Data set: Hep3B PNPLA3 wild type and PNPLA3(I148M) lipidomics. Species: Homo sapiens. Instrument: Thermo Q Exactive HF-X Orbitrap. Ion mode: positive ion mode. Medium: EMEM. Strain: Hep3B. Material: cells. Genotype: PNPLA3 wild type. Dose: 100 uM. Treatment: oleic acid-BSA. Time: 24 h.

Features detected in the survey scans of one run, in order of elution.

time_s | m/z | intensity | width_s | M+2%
877 | 659.513 | 5.8e5 | 27 | -
878 | 808.635 | 1.7e6 | 14 | -
878 | 753.613 | 1.0e6 | 36 | -
879 | 890.663 | 1.1e6 | 24 | -
879 | 820.592 | 9.7e5 | 18 | -
879 | 894.619 | 6.4e5 | 6 | -
879 | 776.575 | 5.6e5 | 14 | -
879 | 636.555 | 5.5e5 | 6 | -
880 | 662.572 | 2.3e6 | 12 | -
880 | 214.459 | 1.1e6 | 7 | -
880 | 1120.770 | 6.2e5 | 4 | -
880 | 1587.210 | 5.9e5 | 12 | -
880 | 807.635 | 3.1e6 | 17 | -
880 | 788.797 | 5.5e5 | 8 | -
881 | 1333.832 | 1.6e6 | 6 | 46
881 | 667.527 | 1.0e6 | 12 | -
881 | 863.633 | 6.4e5 | 21 | -
881 | 886.628 | 6.3e5 | 14 | -
881 | 754.616 | 5.4e5 | 20 | -
882 | 688.587 | 6.4e6 | 7 | 16
882 | 1311.852 | 4.5e6 | 6 | 31
882 | 693.543 | 3.4e6 | 6 | 16
882 | 712.587 | 2.1e6 | 6 | -
882 | 1328.878 | 2.1e6 | 7 | 37
882 | 671.561 | 1.1e6 | 7 | -
882 | 790.558 | 9.8e5 | 35 | -
882 | 1455.135 | 7.5e5 | 9 | -
882 | 1482.154 | 7.0e5 | 9 | -
882 | 733.517 | 5.4e5 | 5 | -
883 | 709.518 | 1.7e6 | 6 | -
883 | 1124.765 | 8.6e5 | 5 | -
883 | 214.456 | 8.4e5 | 12 | -
883 | 717.545 | 8.0e5 | 7 | -
883 | 718.540 | 6.3e5 | 19 | -
884 | 988.730 | 2.5e6 | 9 | -
884 | 862.630 | 1.1e6 | 23 | -
884 | 809.588 | 9.2e5 | 41 | -
884 | 783.572 | 9.1e5 | 33 | -
884 | 339.289 | 8.8e5 | 10 | -
884 | 1001.905 | 5.0e5 | 31 | -
885 | 839.635 | 2.1e6 | 24 | -
885 | 668.530 | 6.8e5 | 9 | -
885 | 683.501 | 6.2e5 | 10 | -
885 | 1010.712 | 5.6e5 | 7 | -
885 | 736.576 | 5.6e5 | 38 | -
886 | 739.573 | 5.8e5 | 22 | -
887 | 512.416 | 1.1e6 | 311 | -
887 | 758.222 | 5.6e5 | 38 | -
888 | 686.573 | 5.9e6 | 6 | -
888 | 691.528 | 4.3e6 | 6 | -
888 | 707.500 | 2.2e6 | 6 | -
888 | 341.305 | 7.9e5 | 7 | -
888 | 669.545 | 7.4e5 | 6 | -
889 | 480.514 | 6.7e5 | 8 | -
890 | 730.662 | 9.2e5 | 23 | -
890 | 734.606 | 8.3e5 | 30 | -
890 | 234.097 | 5.3e5 | 32 | -
891 | 724.605 | 2.1e6 | 26 | -
891 | 707.606 | 1.6e6 | 23 | -
891 | 725.687 | 6.6e5 | 23 | -
892 | 1006.860 | 9.5e5 | 22 | -
892 | 1175.814 | 8.3e5 | 7 | 51
892 | 632.598 | 6.1e5 | 8 | -
892 | 780.591 | 5.9e5 | 8 | -
893 | 1151.815 | 5.4e6 | 6 | 25
893 | 1156.770 | 3.8e6 | 7 | 29
893 | 630.618 | 1.5e6 | 7 | -
893 | 1116.778 | 1.2e6 | 6 | 31
893 | 1027.913 | 9.6e5 | 24 | -
893 | 860.616 | 5.5e5 | 15 | -
894 | 729.661 | 2.1e6 | 23 | -
894 | 654.580 | 6.8e5 | 7 | -
894 | 614.587 | 5.9e5 | 6 | -
895 | 688.588 | 5.1e6 | 6 | 12
895 | 723.602 | 4.1e6 | 23 | -
895 | 693.543 | 4.0e6 | 5 | 14
895 | 745.656 | 3.6e6 | 21 | -
895 | 709.518 | 1.6e6 | 7 | 17
895 | 227.070 | 1.4e6 | 231 | -
895 | 1005.856 | 1.3e6 | 21 | -
895 | 671.561 | 8.5e5 | 5 | -
895 | 725.607 | 5.7e5 | 25 | -
896 | 776.616 | 3.3e6 | 21 | -
896 | 831.695 | 1.5e6 | 16 | 19
898 | 741.614 | 1.5e6 | 6 | -
898 | 796.665 | 8.5e5 | 5 | -
898 | 735.533 | 4.7e6 | 5 | 16
898 | 415.320 | 8.2e5 | 9 | -
898 | 828.691 | 6.5e5 | 7 | -
899 | 697.577 | 2.8e6 | 6 | -
899 | 631.566 | 1.6e6 | 8 | -
899 | 794.568 | 1.5e6 | 8 | -
899 | 798.637 | 5.3e5 | 18 | -
900 | 821.651 | 2.1e6 | 10 | -
900 | 1314.081 | 8.3e5 | 5 | 47
900 | 271.152 | 7.0e5 | 26 | -
901 | 822.638 | 2.0e6 | 15 | -
901 | 761.650 | 1.7e6 | 16 | -
901 | 1359.850 | 5.6e5 | 5 | -
902 | 1337.867 | 1.5e6 | 7 | 35
